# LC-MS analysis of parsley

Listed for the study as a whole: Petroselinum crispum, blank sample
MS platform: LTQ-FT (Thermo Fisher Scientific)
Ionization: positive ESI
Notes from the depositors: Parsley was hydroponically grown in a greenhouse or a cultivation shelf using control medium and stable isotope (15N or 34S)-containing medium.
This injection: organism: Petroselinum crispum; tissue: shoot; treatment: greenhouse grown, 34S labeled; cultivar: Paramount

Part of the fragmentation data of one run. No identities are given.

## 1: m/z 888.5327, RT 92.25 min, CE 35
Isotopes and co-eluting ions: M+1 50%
-----
398.408 / 17
502.368 / 22
529.004 / 17
529.668 / 23
531.290 / 17
533.464 / 15
568.556 / 19
594.139 / 19
638.024 / 18
645.410 / 15
675.424 / 100
753.841 / 15
806.969 / 20
852.765 / 20
-----

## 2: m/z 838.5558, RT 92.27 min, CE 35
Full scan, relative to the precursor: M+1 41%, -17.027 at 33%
-----
263.254 / 5
313.357 / 100
331.262 / 4
337.284 / 51
467.115 / 11
491.293 / 5
541.262 / 67
565.281 / 28
575.440 / 76
576.609 / 4
577.501 / 8
593.469 / 6
803.395 / 17
821.256 / 7
-----

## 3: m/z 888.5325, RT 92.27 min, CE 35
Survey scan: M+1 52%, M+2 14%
-----
261.261 / 49
370.259 / 37
455.301 / 42
530.536 / 82
531.516 / 100
633.711 / 51
662.435 / 65
674.281 / 69
675.265 / 81
693.685 / 35
710.564 / 36
774.509 / 47
805.446 / 42
873.176 / 48
-----

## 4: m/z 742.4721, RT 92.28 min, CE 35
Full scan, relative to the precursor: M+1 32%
-----
255.109 / 17
323.229 / 16
335.332 / 21
369.921 / 16
495.440 / 28
511.016 / 18
545.483 / 100
568.288 / 27
644.397 / 25
671.229 / 15
689.441 / 18
696.563 / 21
724.418 / 37
725.021 / 33
-----

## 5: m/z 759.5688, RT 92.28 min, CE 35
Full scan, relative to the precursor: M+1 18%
-----
479.948 / 19
497.412 / 27
503.285 / 21
512.336 / 34
562.447 / 28
569.218 / 18
577.283 / 17
579.620 / 27
597.518 / 39
609.502 / 15
661.554 / 17
673.634 / 20
699.723 / 16
741.544 / 100
-----

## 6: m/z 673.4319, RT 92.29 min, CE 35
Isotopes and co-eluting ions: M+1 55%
-----
269.252 / 12
333.311 / 12
351.290 / 15
369.376 / 36
371.294 / 11
387.366 / 14
395.243 / 21
443.334 / 46
461.293 / 34
563.466 / 12
587.257 / 13
637.330 / 78
641.316 / 13
655.513 / 100
-----

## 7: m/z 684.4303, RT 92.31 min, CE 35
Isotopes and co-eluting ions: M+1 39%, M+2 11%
-----
254.935 / 4
307.275 / 6
399.108 / 4
429.057 / 9
469.170 / 4
487.397 / 100
505.039 / 15
542.561 / 4
596.437 / 4
648.499 / 4
649.238 / 6
651.365 / 5
656.601 / 4
666.604 / 12
-----

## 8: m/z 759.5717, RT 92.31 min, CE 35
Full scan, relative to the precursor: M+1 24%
-----
353.303 / 68
392.366 / 79
497.393 / 59
499.486 / 67
501.878 / 57
521.646 / 43
597.469 / 100
629.481 / 53
657.276 / 77
659.393 / 69
685.733 / 53
693.574 / 45
741.396 / 88
742.358 / 57
-----

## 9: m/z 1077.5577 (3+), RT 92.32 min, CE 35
-----
468.806 / 67
791.787 / 96
874.325 / 46
915.690 / 39
986.906 / 54
1019.430 / 31
1047.208 / 34
1049.151 / 76
1059.499 / 46
1083.581 / 38
1118.036 / 36
1118.764 / 60
1220.854 / 100
1364.800 / 32
-----

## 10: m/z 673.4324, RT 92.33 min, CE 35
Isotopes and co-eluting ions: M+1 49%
-----
269.193 / 20
341.334 / 11
343.282 / 10
351.171 / 22
353.273 / 12
369.301 / 43
387.126 / 17
395.341 / 15
443.307 / 19
461.391 / 30
619.574 / 17
625.476 / 10
637.356 / 61
655.371 / 100
-----

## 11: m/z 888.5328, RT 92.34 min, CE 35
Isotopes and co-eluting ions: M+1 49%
-----
335.098 / 4
419.439 / 5
455.416 / 9
484.422 / 4
511.521 / 6
529.482 / 100
648.229 / 3
655.616 / 8
672.667 / 10
673.422 / 70
691.387 / 15
835.100 / 4
852.484 / 5
870.558 / 3
-----

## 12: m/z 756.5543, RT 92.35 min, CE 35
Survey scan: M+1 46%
-----
287.232 / 10
478.421 / 25
479.444 / 13
496.588 / 100
497.478 / 10
500.452 / 89
501.364 / 25
503.130 / 9
518.330 / 12
573.593 / 11
588.470 / 8
594.526 / 9
612.297 / 15
711.001 / 9
-----

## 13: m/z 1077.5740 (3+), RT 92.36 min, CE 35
-----
744.592 / 73
999.570 / 85
1001.238 / 95
1047.270 / 64
1049.488 / 41
1059.557 / 66
1127.703 / 65
1364.347 / 61
1374.347 / 64
1398.974 / 51
1399.684 / 100
1508.357 / 48
1732.863 / 54
1768.644 / 51
-----

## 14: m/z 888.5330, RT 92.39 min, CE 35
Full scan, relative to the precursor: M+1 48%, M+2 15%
-----
335.337 / 4
437.496 / 5
511.289 / 7
529.421 / 100
547.709 / 5
551.403 / 4
571.582 / 3
637.496 / 10
655.496 / 10
673.489 / 54
691.422 / 13
726.008 / 3
753.807 / 3
835.567 / 8
-----

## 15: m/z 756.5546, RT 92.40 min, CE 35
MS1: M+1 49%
-----
287.044 / 15
326.297 / 14
478.406 / 57
479.509 / 27
489.551 / 17
496.355 / 74
497.009 / 21
500.508 / 100
501.375 / 41
518.727 / 14
519.718 / 33
551.278 / 20
574.289 / 19
725.186 / 13
-----

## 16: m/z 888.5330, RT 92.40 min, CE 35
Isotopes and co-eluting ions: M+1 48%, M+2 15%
-----
393.162 / 8
495.856 / 8
512.526 / 8
529.322 / 37
530.456 / 100
545.422 / 11
633.304 / 8
674.438 / 39
748.879 / 9
755.519 / 13
798.577 / 21
842.817 / 10
853.586 / 12
871.623 / 24
-----

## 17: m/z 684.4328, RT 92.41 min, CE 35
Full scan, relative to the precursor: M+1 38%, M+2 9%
-----
255.138 / 8
307.324 / 8
377.372 / 3
428.768 / 3
487.337 / 100
504.327 / 7
505.320 / 25
593.698 / 4
648.619 / 16
649.235 / 13
665.291 / 4
666.338 / 4
-----

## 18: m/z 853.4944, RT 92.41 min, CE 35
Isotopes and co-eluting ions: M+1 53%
-----
252.882 / 88
413.290 / 44
447.734 / 83
487.241 / 100
551.533 / 67
599.483 / 45
600.588 / 73
647.431 / 53
681.644 / 62
712.657 / 53
736.279 / 52
799.041 / 50
817.482 / 80
835.393 / 73
-----

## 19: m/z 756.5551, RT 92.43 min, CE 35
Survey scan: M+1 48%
-----
287.127 / 8
295.157 / 10
478.450 / 45
496.461 / 54
497.547 / 12
500.331 / 100
507.497 / 8
518.348 / 10
557.480 / 7
573.522 / 15
673.695 / 8
685.408 / 10
725.030 / 13
739.287 / 9
-----

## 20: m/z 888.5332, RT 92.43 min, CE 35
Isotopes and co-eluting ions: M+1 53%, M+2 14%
-----
417.474 / 9
529.280 / 28
530.519 / 100
673.446 / 14
674.576 / 13
707.019 / 11
707.625 / 14
709.237 / 14
800.090 / 10
836.616 / 13
845.795 / 22
854.053 / 13
857.545 / 15
871.188 / 8
-----

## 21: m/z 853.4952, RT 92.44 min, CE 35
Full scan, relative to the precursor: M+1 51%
-----
313.003 / 22
339.376 / 25
399.125 / 25
404.952 / 29
421.400 / 56
493.595 / 31
551.737 / 34
695.208 / 25
781.413 / 30
795.325 / 95
799.423 / 28
807.454 / 29
817.328 / 23
835.311 / 100
-----

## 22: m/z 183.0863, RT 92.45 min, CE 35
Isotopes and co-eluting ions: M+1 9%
-----
68.892 / 4
110.991 / 3
129.006 / 10
146.976 / 65
164.947 / 100
-----

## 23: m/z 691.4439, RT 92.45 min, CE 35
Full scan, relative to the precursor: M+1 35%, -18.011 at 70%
-----
267.159 / 15
413.355 / 24
439.303 / 12
440.261 / 10
491.550 / 18
492.386 / 66
493.441 / 55
509.295 / 9
529.397 / 75
545.429 / 12
547.587 / 14
637.430 / 13
655.445 / 39
673.429 / 100
-----

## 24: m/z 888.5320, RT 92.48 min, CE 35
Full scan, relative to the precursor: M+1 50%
-----
335.002 / 11
369.331 / 12
511.885 / 13
529.510 / 31
530.457 / 100
551.632 / 12
656.495 / 32
674.367 / 76
727.408 / 15
836.173 / 15
843.200 / 20
851.576 / 14
853.171 / 19
871.548 / 29
-----

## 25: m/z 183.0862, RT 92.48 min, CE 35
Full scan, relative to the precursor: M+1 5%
-----
111.009 / 3
129.001 / 12
146.998 / 61
164.966 / 100
-----

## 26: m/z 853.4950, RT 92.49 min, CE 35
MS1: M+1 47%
-----
421.449 / 100
439.292 / 24
493.187 / 27
505.344 / 74
507.500 / 27
625.264 / 40
663.472 / 26
687.424 / 25
723.755 / 40
730.414 / 28
779.530 / 73
792.932 / 39
795.847 / 30
835.316 / 52
-----

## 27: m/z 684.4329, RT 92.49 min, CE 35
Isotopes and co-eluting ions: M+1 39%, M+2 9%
-----
365.185 / 15
380.289 / 20
419.332 / 15
470.573 / 12
487.201 / 26
488.440 / 100
505.220 / 45
522.642 / 13
531.521 / 13
573.579 / 15
621.488 / 14
641.005 / 13
649.665 / 23
667.321 / 41
-----

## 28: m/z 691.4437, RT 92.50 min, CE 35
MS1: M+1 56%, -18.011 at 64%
-----
267.221 / 12
337.260 / 12
413.235 / 19
439.281 / 12
440.319 / 11
491.326 / 35
492.431 / 55
493.371 / 77
528.942 / 12
529.576 / 15
547.510 / 13
637.567 / 17
655.883 / 14
673.346 / 100
-----

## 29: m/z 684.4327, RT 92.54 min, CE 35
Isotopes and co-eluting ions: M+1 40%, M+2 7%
-----
307.795 / 21
418.052 / 15
425.310 / 16
438.007 / 14
487.325 / 25
488.268 / 100
506.286 / 51
578.437 / 18
608.564 / 17
625.405 / 33
649.761 / 51
650.404 / 35
666.568 / 25
667.534 / 58
-----

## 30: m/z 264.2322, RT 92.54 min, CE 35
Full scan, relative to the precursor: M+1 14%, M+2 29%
-----
109.097 / 3
123.050 / 48
135.095 / 10
149.121 / 21
205.060 / 100
246.052 / 6
249.028 / 5
-----
